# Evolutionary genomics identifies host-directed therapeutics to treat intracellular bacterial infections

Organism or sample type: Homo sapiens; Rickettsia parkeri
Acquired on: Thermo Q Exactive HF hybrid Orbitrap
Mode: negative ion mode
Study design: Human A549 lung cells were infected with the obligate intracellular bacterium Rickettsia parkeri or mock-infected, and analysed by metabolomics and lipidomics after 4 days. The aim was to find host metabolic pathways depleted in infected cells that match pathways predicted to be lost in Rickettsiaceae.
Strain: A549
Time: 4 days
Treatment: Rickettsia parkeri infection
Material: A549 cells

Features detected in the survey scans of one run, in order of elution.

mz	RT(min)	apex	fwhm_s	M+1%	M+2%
669.4509	4.46	5.1e5	13	-	-
735.4818	4.47	5.2e5	3	-	-
829.5665	4.47	4.4e5	4	-	-
862.6186	4.47	7.1e5	3	46	-
848.6014	4.47	5.1e5	4	-	-
651.5213	4.47	3.3e5	32	-	-
893.5562	4.47	2.7e5	3	52	-
941.5390	4.47	2.4e5	4	-	-
834.5874	4.48	5.0e5	3	53	-
830.3402	4.48	4.0e5	3	-	-
788.5374	4.48	3.7e5	11	-	-
828.5639	4.49	1.1e6	3	-	-
351.3267	4.49	6.9e5	4	-	-
532.4041	4.49	2.2e5	2	-	-
662.4772	4.50	5.7e5	4	42	-
1438.0693	4.50	3.1e5	3	-	-
310.2020	4.50	2.0e5	7	-	-
301.7935	4.50	1.1e6	6	-	-
619.4350	4.50	7.0e5	5	-	-
795.5201	4.50	5.8e5	4	-	-
841.5703	4.50	3.5e5	4	-	-
837.5499	4.50	3.4e5	5	-	-
1446.1000	4.50	2.9e5	2	-	-
439.3064	4.50	2.9e5	27	-	-
1424.0547	4.50	2.5e5	2	-	-
758.5386	4.50	2.4e5	5	-	-
505.3533	4.50	2.3e5	11	-	-
453.3949	4.50	2.2e5	4	-	-
804.5020	4.50	1.9e5	2	-	-
827.5557	4.51	3.7e5	4	-	-
1460.1269	4.51	2.4e5	2	130	-
793.5245	4.51	2.1e5	3	-	-
742.5516	4.52	1.6e6	4	43	15
685.5270	4.52	1.2e6	4	39	-
409.3111	4.52	8.6e5	3	31	-
753.5424	4.52	3.9e5	4	-	-
1496.0412	4.52	3.7e5	3	61	-
1437.0690	4.52	3.3e5	3	-	-
679.5520	4.52	2.7e5	26	-	-
712.2944	4.52	2.1e5	3	-	-
301.7885	4.53	1.1e6	7	-	-
620.4382	4.53	3.6e5	5	-	-
1459.0501	4.53	3.6e5	3	-	-
1596.0697	4.53	2.2e5	4	-	-
766.5036	4.53	3.8e5	4	-	-
1560.0805	4.53	3.6e5	4	66	-
677.4766	4.53	3.0e5	2	-	-
1572.0733	4.53	2.7e5	4	-	-
1522.0558	4.54	7.7e5	3	78	44
1534.0576	4.54	2.9e5	4	89	-
1475.0909	4.54	2.4e5	2	-	-
758.4583	4.54	2.3e5	3	-	-
446.3762	4.55	4.4e5	3	-	-
941.5374	4.55	3.4e5	4	-	-
450.3148	4.55	1.1e6	48	-	-
338.1971	4.55	2.9e5	5	-	-
292.1918	4.55	2.5e5	6	-	-
910.5546	4.56	1.8e6	12	-	-
534.3024	4.56	1.0e6	3	28	-
1573.0765	4.56	3.1e5	5	-	-
873.4610	4.56	2.8e5	5	-	-
367.3579	4.57	3.0e5	16	-	-
256.0828	4.57	2.3e5	10	-	-
377.3426	4.57	2.3e5	4	-	-
277.2170	4.57	2.0e5	7	-	-
1548.0736	4.58	1.7e6	4	105	53
507.4780	4.58	4.8e5	3	-	-
731.4877	4.58	3.3e5	10	-	-
437.2905	4.58	3.0e5	17	-	-
773.9336	4.58	3.0e5	4	-	-
499.3798	4.58	2.7e5	4	-	-
855.5375	4.58	2.2e5	5	-	-
751.5237	4.58	5.4e5	9	-	-
793.5248	4.58	3.9e5	4	-	-
750.3464	4.58	3.2e5	3	-	-
935.5663	4.58	2.5e5	5	-	-
1419.9899	4.58	2.4e5	2	-	-
688.4923	4.59	1.1e6	9	-	-
1467.0476	4.59	6.1e5	3	-	-
1452.0281	4.59	5.5e5	4	70	-
674.5135	4.59	5.5e5	4	46	-
845.5440	4.59	3.7e5	4	-	-
773.1484	4.59	2.9e5	6	-	-
746.5176	4.60	1.1e6	2	-	-
1477.0479	4.61	7.4e5	4	99	-
679.4929	4.61	7.3e5	3	42	-
830.5179	4.61	3.4e5	7	-	-
1179.7360	4.61	2.9e5	2	-	-
768.5193	4.61	2.7e5	4	69	-
735.5671	4.62	1.2e6	4	49	-
1515.0856	4.62	4.4e5	3	81	-
415.3581	4.62	3.6e5	3	-	-
796.5141	4.62	3.2e5	3	-	-
647.4578	4.62	2.4e5	6	-	-
684.4622	4.62	2.2e5	2	-	-
671.4667	4.63	1.9e6	10	40	-
897.5509	4.63	1.7e6	7	48	19
819.5409	4.63	1.1e6	4	-	-
721.5510	4.63	7.9e5	4	36	-
873.5676	4.63	7.1e5	3	67	-
739.5419	4.63	5.8e5	4	-	-
695.4665	4.63	3.7e5	8	-	-
297.1528	4.63	3.2e5	3	-	-
1489.0321	4.63	2.7e5	3	-	-
810.5299	4.64	1.9e6	11	-	-
718.5037	4.64	1.9e6	4	-	-
634.4458	4.64	2.4e5	2	-	-
654.2529	4.64	5.3e5	3	-	-
820.5450	4.65	5.6e5	4	-	-
417.3373	4.65	5.1e5	4	-	-
700.5294	4.65	4.9e5	4	-	-
705.5078	4.65	2.3e5	4	-	-
760.5714	4.66	1.7e6	4	-	-
719.5074	4.66	6.8e5	4	-	-
465.3267	4.66	4.6e5	28	-	-
941.5386	4.66	2.6e5	3	-	-
658.4008	4.66	2.4e5	4	-	-
849.5675	4.67	7.5e5	6	53	-
1504.0636	4.67	3.1e5	3	104	-
316.1038	4.67	2.3e5	5	-	-
1563.0484	4.67	1.1e6	4	72	-
1492.0595	4.67	5.4e5	5	130	84
1479.0468	4.67	4.4e5	4	-	-
352.2127	4.67	3.3e5	20	-	-
1518.0733	4.67	2.7e5	2	-	-
365.3421	4.67	2.2e5	5	-	-
761.5343	4.68	7.1e5	6	-	-
1468.0488	4.68	3.2e5	7	-	-
283.2557	4.68	2.8e5	10	-	-
612.3944	4.68	2.7e5	5	-	-
451.3091	4.68	2.5e5	7	-	-
859.9890	4.68	2.4e5	2	-	-
256.0827	4.68	2.1e5	4	-	-
746.5182	4.70	1.2e6	3	-	-
569.4539	4.70	3.2e5	4	-	-
1589.0636	4.70	1.2e6	4	97	48
710.4777	4.70	9.7e5	4	-	-
760.4912	4.70	7.9e5	3	67	-
744.5197	4.70	2.4e5	5	-	-
892.9826	4.70	2.2e5	2	-	-
854.2909	4.71	6.0e5	8	-	-
566.4792	4.71	5.6e5	4	55	-
552.4639	4.71	5.6e5	3	-	-
883.5356	4.71	2.8e5	5	-	-
338.1972	4.71	2.4e5	10	-	-
484.3055	4.72	6.5e5	3	-	-
730.5509	4.72	5.7e5	4	55	-
967.5542	4.72	4.7e5	3	-	-
660.4619	4.72	1.3e6	4	44	-
734.4988	4.73	6.6e5	4	50	-
742.3048	4.73	6.4e5	3	39	-
673.5280	4.73	5.5e5	3	53	-
715.5119	4.73	4.9e5	8	-	-
508.3492	4.73	2.8e5	3	-	-
287.9941	4.73	2.2e5	4	-	-
439.3791	4.73	2.0e5	4	-	-
782.3728	4.74	6.9e5	6	-	-
298.1298	4.74	5.4e5	22	-	-
968.5565	4.74	2.5e5	3	-	-
745.2798	4.74	2.2e5	2	-	-
728.2894	4.75	5.2e5	4	53	-
1477.0956	4.75	2.8e5	2	-	-
1504.0606	4.75	6.0e5	3	71	44
1565.0607	4.75	5.6e5	4	88	40
746.4982	4.75	3.0e5	2	-	-
787.5510	4.76	9.6e5	4	-	-
714.5077	4.76	9.5e5	4	-	-
1518.0752	4.76	9.2e5	3	97	69
768.3569	4.76	7.8e5	6	-	-
711.4813	4.76	3.8e5	8	-	-
785.3496	4.76	3.1e5	2	-	-
780.3568	4.77	4.6e5	4	55	-
765.3578	4.77	2.7e5	5	-	-
783.3756	4.77	2.7e5	7	-	-
709.2946	4.77	2.4e5	3	-	-
1490.0438	4.78	1.1e6	3	55	-
712.2935	4.78	8.1e5	4	39	-
766.3412	4.78	3.8e5	4	-	-
861.5006	4.78	3.3e5	3	-	-
740.3258	4.78	2.9e5	3	-	-
505.3531	4.78	2.8e5	5	-	-
819.5404	4.78	2.8e5	4	-	-
726.3101	4.78	9.2e5	3	30	-
1592.0792	4.78	4.2e5	3	-	-
664.2731	4.78	4.0e5	4	-	-
554.4423	4.78	3.0e5	2	-	-
782.4981	4.79	2.4e5	3	-	-
864.5641	4.80	1.4e6	16	-	-
798.3680	4.80	3.5e5	8	-	-
736.5149	4.80	3.4e5	2	-	-
280.2362	4.80	2.1e5	5	-	-
672.4161	4.81	4.3e5	11	-	-
1523.0359	4.81	4.2e5	3	68	-
751.5318	4.81	3.1e5	4	-	-
890.5668	4.81	2.3e5	6	-	-
239.0592	4.82	4.3e5	6	-	-
878.2150	4.82	4.3e5	4	-	-
387.2750	4.82	3.1e5	28	-	-
221.3883	4.83	1.8e6	6	17	-
221.3953	4.83	1.4e6	6	21	-
221.6460	4.83	6.9e5	6	-	-
784.3521	4.83	2.9e5	8	-	-
221.6391	4.83	9.1e5	6	-	-
721.5039	4.83	8.8e5	5	35	-
886.0304	4.83	7.1e5	3	-	-
885.0966	4.83	3.7e5	2	118	-
761.4768	4.83	3.4e5	2	-	-
566.4792	4.83	3.0e5	4	-	-
761.5816	4.84	8.4e5	3	-	-
223.0278	4.84	8.0e5	4	-	-
269.2121	4.84	2.8e5	34	-	-
233.1543	4.84	2.5e5	22	-	-
488.3594	4.84	1.9e5	10	-	-
883.5359	4.85	2.9e5	7	-	-
750.5281	4.86	1.0e6	5	-	-
1518.0679	4.86	5.0e5	8	-	-
722.5362	4.86	4.2e5	4	-	-
764.3619	4.86	4.9e5	4	46	-
1540.0565	4.86	4.0e5	4	-	-
416.3099	4.86	3.6e5	49	-	-
1504.0583	4.86	3.2e5	4	-	-
358.1511	4.87	8.1e5	62	-	-
1344.9947	4.87	2.4e5	2	-	-
1079.2872	4.87	2.4e5	3	-	-
310.2023	4.87	2.2e5	10	-	-
596.4723	4.88	7.5e5	4	44	-
1574.0724	4.88	4.6e5	3	-	-
813.5398	4.88	3.9e5	3	-	-
754.2964	4.88	3.9e5	4	-	-
1478.0511	4.88	3.0e5	2	71	-
817.5713	4.88	2.8e5	12	-	-
659.4677	4.88	2.7e5	3	-	-
658.4008	4.88	2.4e5	10	-	-
574.4143	4.88	2.4e5	3	-	-
1599.0822	4.88	1.9e5	3	-	-
1509.0380	4.89	7.8e5	3	66	43
434.3085	4.89	4.2e5	3	-	-
508.3759	4.89	3.0e5	23	-	-
1559.0517	4.89	2.9e5	3	85	-
329.2485	4.89	2.4e5	3	-	-
1566.0739	4.89	2.4e5	6	-	-
301.7947	4.89	9.1e5	11	-	-
1516.0585	4.89	6.3e5	10	-	-
1548.0495	4.89	5.4e5	9	85	-
1572.0489	4.89	4.0e5	4	58	-
1536.0580	4.89	3.3e5	5	-	-
754.3395	4.89	2.6e5	3	-	-
297.1527	4.89	2.5e5	9	-	-
1522.0375	4.90	6.2e5	5	101	50
674.3341	4.90	4.8e5	4	-	-
770.3363	4.90	4.2e5	4	-	-
740.3261	4.90	3.2e5	2	-	-
316.1040	4.90	2.8e5	6	-	-
673.4807	4.90	2.6e5	7	-	-
1447.9970	4.91	2.6e5	2	-	-
816.5683	4.92	1.4e6	9	-	-
756.3212	4.92	4.4e5	3	-	-
554.4793	4.92	2.3e5	3	-	-
1517.0625	4.92	5.5e5	10	-	-
851.5692	4.92	4.1e5	9	-	-
782.4970	4.92	3.8e5	7	49	-
267.2328	4.93	2.5e5	11	-	-
866.5828	4.93	2.1e5	3	-	-
1068.6698	4.94	4.1e5	4	61	-
277.2171	4.94	2.3e5	8	-	-
732.5199	4.95	2.7e5	4	-	-
1550.0588	4.95	2.3e5	7	71	-
673.4184	4.95	2.1e5	5	-	-
269.2485	4.95	1.9e5	10	-	-
1082.6844	4.95	1.1e6	4	59	25
813.5658	4.95	8.7e5	4	-	-
854.2908	4.95	4.4e5	3	-	-
746.5352	4.95	3.3e5	7	-	-
740.5235	4.95	3.1e5	7	-	-
679.5525	4.95	2.6e5	10	-	-
874.5040	4.95	2.1e5	3	-	-
654.5405	4.95	2.0e5	9	-	-
353.1999	4.95	1.9e5	8	-	-
507.3740	4.96	9.2e5	23	-	-
748.5512	4.96	7.5e5	3	-	-
808.5123	4.96	3.7e5	9	-	-
1575.0682	4.96	3.6e5	5	46	-
236.1050	4.96	3.5e5	7	-	-
712.2948	4.96	2.4e5	2	-	-
744.4973	4.97	3.7e5	5	57	-
726.3096	4.97	2.9e5	3	-	-
287.9941	4.97	2.1e5	10	-	-
738.3090	4.97	2.0e5	4	-	-
797.5438	4.98	1.1e6	9	-	-
778.5533	4.98	5.5e5	4	-	-
694.5045	4.98	3.8e5	3	-	-
1543.0764	4.98	3.7e5	8	69	-
680.4881	4.98	3.3e5	3	-	-
744.2368	4.98	2.6e5	4	-	-
338.1974	4.98	2.4e5	10	-	-
1504.0611	4.98	2.0e5	3	-	-
437.2905	4.99	2.5e5	7	-	-
280.2362	4.99	1.9e5	7	-	-
759.5313	5.00	4.0e5	3	-	-
897.5860	5.00	2.6e5	4	-	-
758.5351	5.00	2.5e5	8	-	-
508.3496	5.00	2.2e5	11	-	-
851.5814	5.00	7.9e5	5	-	-
714.5021	5.00	3.8e5	9	-	-
772.5492	5.00	3.1e5	7	-	-
868.4928	5.00	2.6e5	3	-	-
861.5008	5.00	2.2e5	7	-	-
1489.0959	5.01	7.0e5	4	83	-
1463.0791	5.01	4.5e5	5	-	-
798.5292	5.02	8.8e5	4	-	-
1503.1104	5.02	2.7e5	4	-	-
724.4939	5.02	2.5e5	3	-	-
301.7881	5.03	1.1e6	4	-	-
1518.1294	5.03	3.6e5	5	-	-
695.4858	5.03	3.3e5	4	-	-
734.5357	5.04	7.9e5	9	55	-
745.5279	5.04	4.4e5	4	-	-
843.5857	5.04	3.2e5	5	-	-
1434.1076	5.05	4.5e5	3	-	-
764.5146	5.05	4.0e5	3	-	-
761.9538	5.05	3.4e5	3	-	-
1457.6434	5.05	2.8e5	2	133	-
1446.6137	5.05	2.7e5	2	233	-
618.2874	5.06	5.0e5	3	-	-
283.2555	5.06	2.6e5	4	-	-
1590.1302	5.08	6.9e5	4	105	-
1564.1158	5.08	4.3e5	3	123	59
1517.1264	5.08	4.2e5	5	-	-
1504.1130	5.08	2.4e5	6	-	-
301.7967	5.09	1.0e6	5	-	-
724.4968	5.09	2.6e5	2	-	-
774.5661	5.09	6.1e5	2	-	-
1468.1157	5.09	5.9e5	2	-	-
647.4666	5.09	4.2e5	4	-	-
653.5366	5.09	4.1e5	25	-	-
625.5052	5.09	2.2e5	7	-	-
610.4877	5.14	1.8e6	2	-	-
758.5348	5.16	1.7e6	4	-	-
353.3423	5.19	1.4e6	3	-	-
888.6499	5.21	1.6e6	4	-	-
887.1517	5.21	9.6e5	4	-	-
779.5548	5.22	1.6e6	4	-	-
776.5036	5.23	8.8e5	3	-	-
760.5497	5.23	6.4e5	6	-	-
309.2796	5.23	5.3e5	6	-	-
1572.1191	5.23	4.5e5	6	-	-
794.5752	5.23	6.8e5	2	-	-
509.4767	5.25	8.0e5	2	-	-
682.2832	5.26	1.2e6	3	-	-
415.3066	5.26	1.2e6	450	-	-
508.4733	5.26	1.1e6	4	-	-
551.4797	5.26	1.3e6	4	-	-
571.4696	5.26	1.3e6	4	31	-
685.2579	5.27	7.0e5	2	-	-
294.1791	5.27	3.2e5	14	-	-
544.4503	5.28	7.3e5	2	-	-
674.4853	5.28	3.5e5	5	-	-
830.3406	5.29	1.2e6	3	-	-
746.5820	5.29	6.9e5	4	-	-
877.5742	5.29	1.3e6	3	-	-
1536.1115	5.29	8.3e5	6	-	-
743.5423	5.29	7.0e5	4	-	-
829.5839	5.29	6.2e5	4	-	-
861.5516	5.29	6.0e5	5	-	-
226.0538	5.29	4.9e5	2	-	-
796.3886	5.29	4.4e5	8	-	-
790.9685	5.29	2.9e5	4	-	-
779.5567	5.30	1.7e6	5	24	-
717.5272	5.30	1.3e6	5	-	-
824.5448	5.30	1.1e6	5	-	-
339.1998	5.30	6.9e5	5	-	-
1452.0418	5.30	5.7e5	4	81	-
727.5290	5.30	3.7e5	3	-	-
1495.1433	5.30	3.5e5	3	-	-
1531.1065	5.30	3.4e5	7	-	-
662.4775	5.31	1.9e6	3	52	-
772.5512	5.31	1.8e6	4	-	-
836.5445	5.31	1.2e6	5	64	-
325.1842	5.31	1.2e6	6	-	-
796.5515	5.31	6.8e5	4	74	-
764.5193	5.31	6.6e5	5	-	-
726.5102	5.31	5.9e5	5	-	-
793.5339	5.31	4.9e5	5	-	-
940.6017	5.31	4.1e5	3	-	-
297.1529	5.31	3.9e5	9	-	-
766.5410	5.31	3.4e5	3	-	-
1508.0892	5.32	1.9e6	4	92	64
670.4828	5.32	1.4e6	4	39	-
794.5369	5.32	5.4e5	3	-	-
862.5584	5.32	5.2e5	4	-	-
1537.1170	5.32	4.2e5	4	-	-
794.3730	5.32	4.0e5	5	-	-
810.5297	5.33	1.7e6	5	47	-
1535.1094	5.33	1.5e6	7	-	-
696.4978	5.33	9.4e5	4	-	-
698.5580	5.33	7.1e5	3	57	-
825.5498	5.33	6.8e5	3	-	-
1505.0873	5.33	5.3e5	4	104	-
1551.1292	5.33	5.1e5	4	-	-
365.3422	5.33	2.3e5	4	-	-
